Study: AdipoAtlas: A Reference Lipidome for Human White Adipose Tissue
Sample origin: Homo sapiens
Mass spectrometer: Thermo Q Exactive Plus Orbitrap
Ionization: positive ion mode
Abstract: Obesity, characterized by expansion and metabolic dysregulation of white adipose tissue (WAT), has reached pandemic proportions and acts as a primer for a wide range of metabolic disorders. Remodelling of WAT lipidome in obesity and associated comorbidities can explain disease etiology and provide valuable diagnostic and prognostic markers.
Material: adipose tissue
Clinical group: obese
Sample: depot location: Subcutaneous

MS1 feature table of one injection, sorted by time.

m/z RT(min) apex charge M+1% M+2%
160.074 13.86 9.7e5 - - -
199.999 13.87 1.1e6 - - -
211.013 13.87 8.0e5 - - -
158.013 13.87 6.0e5 - - -
160.074 13.94 1.1e6 - - -
214.094 13.94 5.6e5 - - -
214.109 13.95 1.2e6 - - -
162.090 13.95 8.3e5 1 15 -
226.109 13.95 5.2e5 - - -
181.029 13.96 1.6e6 - - -
200.005 13.96 7.6e5 - - -
160.074 14.00 9.7e5 - - -
214.084 14.00 7.6e5 - - -
167.093 14.07 3.5e6 - - -
176.093 14.07 3.3e6 1 10 -
179.129 14.07 3.3e6 1 8 6
206.140 14.07 3.1e6 1 13 -
231.135 14.07 2.8e6 1 10 -
180.124 14.07 2.6e6 1 8 22
155.129 14.07 2.6e6 - - -
194.140 14.07 2.6e6 1 9 -
181.109 14.07 2.5e6 - - -
152.118 14.07 2.5e6 1 10 34
164.093 14.07 2.2e6 1 9 -
208.119 14.07 2.1e6 - - -
219.135 14.07 1.9e6 1 10 19
233.151 14.07 1.8e6 1 12 -
183.124 14.07 1.8e6 - - -
162.103 14.07 1.8e6 - - -
218.140 14.07 1.8e6 1 10 11
184.108 14.07 1.8e6 - - -
191.129 14.07 1.7e6 1 11 44
229.120 14.07 1.7e6 1 11 -
245.151 14.07 1.6e6 1 12 -
181.145 14.07 1.5e6 - - -
155.093 14.07 1.5e6 - - -
156.113 14.07 1.5e6 - - -
206.104 14.07 1.5e6 - - -
183.088 14.07 1.5e6 - - -
194.104 14.07 1.5e6 - - -
222.135 14.07 1.4e6 - - -
168.113 14.07 1.4e6 - - -
171.124 14.07 1.4e6 - - -
243.135 14.07 1.4e6 - - -
195.124 14.07 1.3e6 - - -
169.145 14.07 1.3e6 - - -
220.156 14.07 1.3e6 - - -
220.119 14.07 1.2e6 - - -
208.156 14.07 1.2e6 - - -
185.103 14.07 1.2e6 - - -
205.120 14.07 1.2e6 - - -
223.119 14.07 1.1e6 - - -
258.146 14.07 1.1e6 - - -
214.109 14.07 1.1e6 - - -
210.135 14.07 1.1e6 - - -
193.145 14.07 1.1e6 - - -
203.104 14.07 1.1e6 - - -
230.140 14.07 1.1e6 - - -
170.093 14.07 1.0e6 - - -
233.115 14.07 1.0e6 - - -
197.104 14.07 1.0e6 - - -
225.135 14.07 1.0e6 - - -
218.104 14.07 1.0e6 - - -
154.134 14.07 9.9e5 - - -
272.162 14.07 9.5e5 - - -
256.131 14.07 9.5e5 - - -
196.119 14.07 9.4e5 - - -
247.167 14.07 9.1e5 - - -
207.124 14.07 8.9e5 - - -
203.129 14.07 8.8e5 - - -
209.103 14.07 8.7e5 - - -
270.146 14.07 8.7e5 - - -
228.125 14.07 8.5e5 - - -
241.120 14.07 8.4e5 - - -
215.104 14.07 8.4e5 - - -
205.145 14.07 8.3e5 - - -
211.119 14.07 8.2e5 - - -
249.146 14.07 8.1e5 - - -
224.114 14.07 8.1e5 - - -
196.156 14.07 8.1e5 - - -
247.130 14.07 8.0e5 - - -
221.151 14.07 8.0e5 - - -
199.119 14.07 7.9e5 - - -
235.130 14.07 7.9e5 - - -
234.135 14.07 7.9e5 - - -
259.167 14.07 7.7e5 - - -
166.134 14.07 7.7e5 - - -
284.162 14.07 7.6e5 - - -
244.131 14.07 7.3e5 - - -
232.156 14.07 7.2e5 - - -
197.140 14.07 7.1e5 - - -
257.151 14.07 7.0e5 - - -
198.124 14.07 7.0e5 - - -
152.093 14.07 6.9e5 - - -
260.162 14.07 6.8e5 - - -
157.109 14.07 6.7e5 - - -
238.130 14.07 6.6e5 - - -
235.167 14.07 6.4e5 - - -
286.178 14.07 6.3e5 - - -
255.135 14.07 6.3e5 - - -
